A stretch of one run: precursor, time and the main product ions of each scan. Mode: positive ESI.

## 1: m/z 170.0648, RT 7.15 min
above 20% of base peak: m/z 72.0833 124.0922
5-20%: m/z 44.0506 56.0504 70.0679 81.0465 83.0617 96.0702 109.0787
below 5%: m/z 68.0510 97.0784

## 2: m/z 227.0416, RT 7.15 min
above 20% of base peak: m/z 72.0821 83.0617 124.0890
5-20%: m/z 44.0496 56.0535 61.9711 68.0487 70.0679 81.0478 84.0792 85.0006 90.0195 93.0460 96.0716 109.0743 110.0776 145.0094 156.0778

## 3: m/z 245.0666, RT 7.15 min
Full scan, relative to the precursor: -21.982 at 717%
above 20% of base peak: m/z 70.0691 80.0526 86.0976 102.9712 112.0564 114.0392 125.0018 142.0412 156.0129 184.0852 227.1156
5-20%: m/z 68.0557 71.0548 84.0470 85.0848 88.0252 95.0179 96.0481

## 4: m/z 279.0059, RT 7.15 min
above 20% of base peak: m/z 149.0275
5-20%: m/z 57.0713 201.0500

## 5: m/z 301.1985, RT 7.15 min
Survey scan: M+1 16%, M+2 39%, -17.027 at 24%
above 20% of base peak: m/z 70.0667 84.0831 149.0292 173.0958 279.1093
5-20%: m/z 44.0468 46.0664 57.0692 98.0626 116.0758 127.0592 129.1030 130.0869 132.9427 174.0809 184.1863 195.1241 201.0500

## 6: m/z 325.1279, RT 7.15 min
above 20% of base peak: m/z 97.0299
5-20%: m/z 72.0833 110.0776 113.0374 156.0849 170.0621
below 5%: m/z 69.0365

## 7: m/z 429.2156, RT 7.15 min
above 20% of base peak: m/z 69.0377 70.0691 97.0355 122.0731 136.0672 156.0866 170.0639 227.1135 298.9953 332.1583
5-20%: m/z 61.0936 72.0713 86.9880 91.8852 110.0703 120.9654 129.0982 161.0255

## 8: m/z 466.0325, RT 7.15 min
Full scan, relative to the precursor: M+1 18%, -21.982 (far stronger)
above 20% of base peak: m/z 156.0638 174.0457 198.9829 200.9404 216.9908 223.1283 228.0825 296.9696
5-20%: m/z 70.0691 95.9917 97.0313 123.0642 126.0536 137.0954 144.0009 173.1753 185.0456 186.1656

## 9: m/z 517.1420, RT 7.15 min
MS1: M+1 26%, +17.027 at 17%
above 20% of base peak: m/z 136.0639 170.0621 314.1869 348.0814
5-20%: m/z 97.0327 155.0349 182.1037
below 5%: m/z 52.9772 72.0880 167.9027 174.0457 179.9217 206.9330 208.2634 216.9991 217.1212 235.1856 250.0985

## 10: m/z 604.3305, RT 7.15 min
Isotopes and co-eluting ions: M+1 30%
above 20% of base peak: m/z 604.3298
5-20%: m/z 348.0814
below 5%: m/z 52.9015 70.0714 132.9978 136.0688 186.0813 212.1367 217.1212 217.9753 218.2388 237.8202 255.1533 263.1575 269.2452 284.0758 312.0358 385.0757

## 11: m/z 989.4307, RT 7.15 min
above 20% of base peak: m/z 70.0667 272.1726 286.1807 297.1730 343.2242 344.1700 428.2254 442.2928 470.2253 497.2909 525.2620 568.3336 589.3231 604.3402 784.4412 851.4166 932.4647
5-20%: m/z 255.8587

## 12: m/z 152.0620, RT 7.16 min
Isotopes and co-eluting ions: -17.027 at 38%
above 20% of base peak: m/z 107.0771 135.0428
5-20%: m/z 40.9398 41.9422 44.0328 46.9587 48.0201 48.9862 51.0203 53.0324 54.9854 55.9788 58.0683 106.0774 108.0887 110.0363 129.8480 134.0630

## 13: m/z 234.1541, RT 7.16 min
above 20% of base peak: m/z 84.0830 123.0578
5-20%: m/z 56.0503 72.0820 83.0514 101.0648 111.0469 112.0414 155.0750 173.0846

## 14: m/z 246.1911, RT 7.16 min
above 20% of base peak: m/z 60.0795 84.0817 86.0989 130.0884 246.1909
5-20%: m/z 44.0505 56.0482 69.0727 80.0500 85.0679 98.1015 103.0239 113.0627 114.1007 123.0578 136.0671 141.1063 189.1592

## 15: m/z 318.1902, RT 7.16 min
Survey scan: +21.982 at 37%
above 20% of base peak: m/z 46.0664 61.0298 70.0667 71.9329 81.0363 83.0629 84.0830 86.0989 91.0437 93.1246 95.0631 128.0733 129.1092 130.0884 142.0478 204.1463 246.1931 284.1301

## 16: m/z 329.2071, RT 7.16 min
above 20% of base peak: m/z 70.0667 98.9846 116.0757 127.0908 158.0945 175.1225 215.1211 255.1599 312.1821
5-20%: m/z 60.0610 112.0905 113.0747 114.1067 115.0906 134.0289 138.0596 152.0864 272.1793

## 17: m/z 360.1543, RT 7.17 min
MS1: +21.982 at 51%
above 20% of base peak: m/z 70.0679 185.1028 245.1314
5-20%: m/z 84.0470 85.0303 88.0436 104.1123 112.0637 114.1052 115.0454 116.0818 124.0138 125.0677 129.0981 130.0547 175.9418 181.0658 209.0935

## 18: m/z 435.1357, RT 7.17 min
above 20% of base peak: m/z 53.0017 62.9886 70.0679 74.0630 76.0255 102.0548 112.9059 127.0812 134.0500 162.0310 168.0665 179.0574 203.0995 231.1018 233.0715 284.0661 308.0959 394.0486

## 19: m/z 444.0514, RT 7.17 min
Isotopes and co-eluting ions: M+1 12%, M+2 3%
above 20% of base peak: m/z 152.0621
5-20%: m/z 97.0312

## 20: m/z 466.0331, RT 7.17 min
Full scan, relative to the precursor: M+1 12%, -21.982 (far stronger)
above 20% of base peak: m/z 152.0587 174.0492 200.9402 296.9621
5-20%: m/z 59.0545 97.0326 103.0025 122.0109 123.0563 126.0567 127.0622 134.0077 135.0314 156.9286 204.0921 216.9948 314.9743 345.0358

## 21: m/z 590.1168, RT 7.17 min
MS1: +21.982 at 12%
above 20% of base peak: m/z 152.0621 444.0527
below 5%: m/z 572.1388

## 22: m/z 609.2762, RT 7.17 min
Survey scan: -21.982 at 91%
above 20% of base peak: m/z 152.0621 444.0557 609.2764
5-20%: m/z 110.0731 137.0525 179.0536 205.1053 308.0959 429.1300 480.2307 590.1621
below 5%: m/z 47.9530 65.0848 65.9448 76.0279 168.0793 169.0719 187.0871

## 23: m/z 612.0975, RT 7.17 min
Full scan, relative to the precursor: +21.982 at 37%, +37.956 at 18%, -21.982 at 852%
above 20% of base peak: m/z 174.0492 200.9402 296.9596 314.9743 357.0849 466.0378 609.2695
5-20%: m/z 129.1028 177.0321 180.0121 197.1256 281.0635 282.0563 305.0152 352.0648 355.0932 421.1036 456.8964

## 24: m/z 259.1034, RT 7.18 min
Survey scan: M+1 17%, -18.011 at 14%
above 20% of base peak: m/z 70.0679 86.0989 87.1060 98.9861 104.1124 105.1157 125.0050 167.0824 185.0819 241.1237 243.8549 244.1578
5-20%: m/z 56.0504 60.0795 61.0826 73.9107 75.1032 82.0631

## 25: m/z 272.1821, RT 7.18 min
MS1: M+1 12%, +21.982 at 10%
above 20% of base peak: m/z 70.0667
5-20%: m/z 60.0567 72.0868 116.0713 153.0760 175.1264 195.1143 255.1579
below 5%: m/z 75.0265 86.0989 110.0732 112.0921 115.0877 151.0536 158.0982 166.9916 169.0647 178.9936

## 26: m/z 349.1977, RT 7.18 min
above 20% of base peak: m/z 136.0656 137.0658
5-20%: m/z 84.0444 97.0313 98.0348 171.0826 227.1157 262.1577
below 5%: m/z 130.0548 142.0362

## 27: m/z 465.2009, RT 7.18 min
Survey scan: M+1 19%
above 20% of base peak: m/z 87.0562 118.0861 126.0584 136.0656 137.0773 204.1044 227.0754 230.1139 244.1117 262.1577 302.9279 327.1494
5-20%: m/z 42.0324 70.0409 84.0470 97.0285 125.0757 133.0659

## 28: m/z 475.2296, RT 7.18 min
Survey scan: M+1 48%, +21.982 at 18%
above 20% of base peak: m/z 374.1697 475.2365
5-20%: m/z 64.0156 70.0703 74.0618 102.0605 111.0530 130.0965 136.0705 148.0717 171.1212 175.1245 181.0489 199.1296 217.0985 249.1215 304.1766 352.7088

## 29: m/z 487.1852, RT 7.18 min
above 20% of base peak: m/z 70.0691 86.1055 97.0258 98.9819 123.0580 124.1204 129.1141 135.0086 143.0395 179.0556 184.0776 243.1027 326.1995 386.0222 398.2278 416.2385 469.2415 470.2710

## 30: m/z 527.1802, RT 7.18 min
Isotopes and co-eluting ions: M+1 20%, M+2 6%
above 20% of base peak: m/z 527.1867
5-20%: m/z 305.0204
below 5%: m/z 85.0291 97.0272 113.0733 126.0616 145.0535 163.0650 186.0794 199.8263 212.1081 213.1040 219.0472 230.1203 347.1120 367.1620 467.1432 509.1699

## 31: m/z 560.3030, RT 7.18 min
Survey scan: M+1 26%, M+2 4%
above 20% of base peak: m/z 560.3046
below 5%: m/z 136.0672 175.1283 224.1097 241.1433 334.0769 399.2185 527.1899 530.2955 542.2982 543.2739 558.5827

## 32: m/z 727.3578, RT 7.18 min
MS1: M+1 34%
above 20% of base peak: m/z 560.2946 727.3624
5-20%: m/z 223.0821 302.1457 426.2211 559.2405
below 5%: m/z 70.0715 136.9226 217.1564 222.8030 250.8992 257.8588 271.1534 276.8575 304.1963 326.1208 386.3702 386.9976

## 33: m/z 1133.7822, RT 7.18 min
above 20% of base peak: m/z 272.1703 470.2466 497.2941 568.3236 569.3258 1131.2041 1131.3507
5-20%: m/z 86.1016 226.1298 273.1751 471.2407 488.2626 498.2881 699.3880 727.3586 1131.4878 1131.6484 1131.7950

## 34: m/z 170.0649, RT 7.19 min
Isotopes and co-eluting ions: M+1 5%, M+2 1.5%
above 20% of base peak: m/z 72.0832
5-20%: m/z 70.0667 83.0629 96.0715 124.0905

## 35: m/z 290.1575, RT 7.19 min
above 20% of base peak: m/z 72.0832
5-20%: m/z 57.0596 60.0588 70.0643 84.0521 96.0742 109.0801 111.0573 124.0905 170.0656 175.1281
below 5%: m/z 42.0351 71.0500 76.0426 80.0513 83.0655 88.0370 95.0631

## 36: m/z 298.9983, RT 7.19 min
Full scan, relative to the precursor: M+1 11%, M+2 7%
above 20% of base peak: m/z 118.9228 136.0638 136.9357
5-20%: m/z 70.0690 72.0820 73.0013 100.0234 107.0480 131.0117 141.9473 150.0981 152.0535 154.9456 167.1404 168.8600 170.0418 196.9500 201.0060

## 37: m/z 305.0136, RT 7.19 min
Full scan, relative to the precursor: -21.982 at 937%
above 20% of base peak: m/z 84.0482 124.9436 130.0515 142.9554 156.0865 184.9690 286.9989
5-20%: m/z 46.0597 72.0844 83.0629 88.0397 96.0467 110.0731 128.0749 129.0693 150.0619 244.1181 261.1503

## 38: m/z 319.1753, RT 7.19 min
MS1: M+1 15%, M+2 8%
above 20% of base peak: m/z 84.0843 126.0614 129.1044 150.0585 168.0720 204.1403 206.0322 248.0422
5-20%: m/z 81.0363 98.0611 98.9846 108.0507 109.0317 127.0606 130.0900 138.0612 141.1030 284.0708

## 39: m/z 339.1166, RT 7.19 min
above 20% of base peak: m/z 72.0820 155.0838 170.0620 181.0658 256.1013
5-20%: m/z 84.0495 107.0654 109.0801 131.0471 153.0672 182.0751 257.1076
below 5%: m/z 135.0558 156.0970

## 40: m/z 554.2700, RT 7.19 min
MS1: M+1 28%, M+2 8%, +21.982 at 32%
above 20% of base peak: m/z 213.1284 310.1863
5-20%: m/z 70.0643 155.0855 195.1161 245.0830 342.1416 439.2062
below 5%: m/z 116.0727 170.0638 181.0639 199.0838 227.1112 256.1058 324.1287

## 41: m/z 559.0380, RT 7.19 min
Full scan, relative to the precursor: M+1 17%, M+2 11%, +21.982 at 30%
above 20% of base peak: m/z 298.9950 396.9720 461.0483
5-20%: m/z 72.0808 136.0638 136.9488 182.0827 185.9585 196.8277 196.9638 201.0199 202.0334 212.1120 234.9182 310.2012 348.0837 378.9719 428.0535

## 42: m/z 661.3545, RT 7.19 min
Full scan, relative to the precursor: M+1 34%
above 20% of base peak: m/z 70.0643 123.0578 136.0638 247.1091 343.1172 348.0837 396.9804 415.0490 425.0552 428.0506 539.0984
5-20%: m/z 76.9510 97.0271 120.0874 131.0422 185.1334 190.9338 250.1094

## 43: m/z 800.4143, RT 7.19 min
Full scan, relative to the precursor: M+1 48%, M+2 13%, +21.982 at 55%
above 20% of base peak: m/z 485.2576 661.3551 800.4111
5-20%: m/z 316.1602 387.2046 414.2220 653.3631 782.4068
below 5%: m/z 109.0742 136.0556 155.0033 158.0556 186.2230 201.0837 226.1105 272.1306 273.0448 315.1739

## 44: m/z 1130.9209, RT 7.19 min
above 20% of base peak: m/z 272.1724 273.1749 371.1742 470.2462 488.2559 497.2936 568.3331 569.3387
5-20%: m/z 226.1317 297.1631 389.1816 471.2433 485.2545 489.2625 498.2939 699.3911 800.4470 1128.4916

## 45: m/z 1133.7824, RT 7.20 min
above 20% of base peak: m/z 272.1700 470.2492 488.2497 497.2905 568.3365 569.3320 699.3613 1131.2078 1131.3448 1131.4867 1131.6379 1131.7609
5-20%: m/z 226.1274 273.1772 371.1687 489.2501 498.3001 927.4881

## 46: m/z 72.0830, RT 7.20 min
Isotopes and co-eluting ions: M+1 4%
above 20% of base peak: m/z 42.0342 43.9731 44.9647 47.0531 48.4300 48.6013 49.9797 54.4936 55.4480 56.0535 56.6675 57.0564 57.3072 58.7126 59.1377 59.7130 62.3023 62.4610

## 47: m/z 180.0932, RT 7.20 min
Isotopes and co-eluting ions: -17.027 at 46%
above 20% of base peak: m/z 45.0354 53.0334 56.0103 56.9662 57.0702 60.0468 69.0353 70.0679 85.0329 86.0350 88.0278 94.0668 106.0673 109.1197 113.1120 134.0728 150.9637 151.0673

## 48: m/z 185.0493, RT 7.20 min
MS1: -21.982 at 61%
above 20% of base peak: m/z 46.0368 72.0820 83.9993 87.1007 98.9874 125.0033 126.0094
5-20%: m/z 42.9208 45.0344 55.0573 57.0352 60.0849 82.9976 96.0687 102.0065 102.9725 105.1127 149.0393

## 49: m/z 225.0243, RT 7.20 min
above 20% of base peak: m/z 90.0194 96.0825 136.0261
5-20%: m/z 43.0544 53.0396 56.0514 70.0679 82.0656 83.0002 88.0252 89.0248 97.0285 98.9888 101.0139 113.1135 122.0994 139.1300 208.1902

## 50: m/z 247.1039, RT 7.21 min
above 20% of base peak: m/z 136.0654
5-20%: m/z 70.0655 148.0664

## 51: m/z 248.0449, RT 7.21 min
above 20% of base peak: m/z 72.0820
5-20%: m/z 136.0638 137.0689

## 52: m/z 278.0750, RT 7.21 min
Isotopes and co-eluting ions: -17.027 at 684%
above 20% of base peak: m/z 85.0316 98.9860
5-20%: m/z 61.0309 69.0341 97.0298 116.0136 127.0432

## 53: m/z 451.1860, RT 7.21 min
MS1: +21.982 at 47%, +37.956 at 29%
above 20% of base peak: m/z 84.0418 85.0329 97.0285 98.9846 126.0583 136.0671 138.0563 168.0665 204.0921 213.0607 231.0655 248.0998
5-20%: m/z 69.0318 70.0679 88.0436 109.0331 127.0448 144.0750

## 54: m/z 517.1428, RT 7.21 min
above 20% of base peak: m/z 136.0654 170.0620 348.0811

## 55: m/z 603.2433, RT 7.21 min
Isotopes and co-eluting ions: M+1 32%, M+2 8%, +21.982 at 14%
above 20% of base peak: m/z 327.1313 348.0785 603.2450
5-20%: m/z 136.0654 147.0796 259.1013 278.9283 345.1455 359.2099 374.1666 375.1786 456.1757 585.2288
below 5%: m/z 72.0820 170.0656 199.1473 241.0885 273.1238

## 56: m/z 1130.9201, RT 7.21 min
above 20% of base peak: m/z 272.1654 470.2431 488.2590 497.2842 498.2970 568.3264 569.3286
5-20%: m/z 226.1253 273.1772 371.1714 375.1758 471.2433 489.2532 603.2484 699.3836 927.4881 928.4985 1130.9194

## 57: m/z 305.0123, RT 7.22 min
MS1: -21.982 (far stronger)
above 20% of base peak: m/z 124.9438 142.9539 156.0867 184.9635 232.1202 270.0993
5-20%: m/z 45.0420 72.0857 84.0496 110.0541 112.0951 123.1079 129.0647 130.0565 131.0537 150.0604 153.0761 159.0858

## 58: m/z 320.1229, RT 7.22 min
above 20% of base peak: m/z 72.0809 84.0483 85.0874 88.0385 127.0561 130.0533 141.9944 142.9539 145.9622 148.0615 155.0385 173.9938 177.9535 189.0184 191.9666 205.1438 235.0262
5-20%: m/z 70.0303

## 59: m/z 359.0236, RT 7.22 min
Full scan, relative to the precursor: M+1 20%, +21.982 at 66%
above 20% of base peak: m/z 70.0656 84.0806 98.9917 136.9375 196.9601 209.1101 220.9672 231.1064 244.1733 322.9132
5-20%: m/z 54.0484 66.9587 72.0857 86.0807 92.0577 102.0549 109.0348 115.0696

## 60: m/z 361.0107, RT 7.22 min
above 20% of base peak: m/z 70.0656 71.0691 123.0596 136.0689 136.9375 198.9493 239.0746 254.1241 269.1439 278.0866 296.1057 315.1543
5-20%: m/z 86.0925 98.0320 126.0679 129.0966 130.0501 135.0430

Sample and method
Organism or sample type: Homo sapiens
MS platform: ABI Sciex 6600 TripleTOF
Study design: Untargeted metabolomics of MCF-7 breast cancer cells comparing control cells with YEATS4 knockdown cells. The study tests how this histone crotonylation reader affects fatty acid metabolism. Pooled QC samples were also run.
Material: breast cancer cells
Strain: MCF-7
Genotype: YEATS6 knockdown
Sample: sample source: MCF-7 cell
Data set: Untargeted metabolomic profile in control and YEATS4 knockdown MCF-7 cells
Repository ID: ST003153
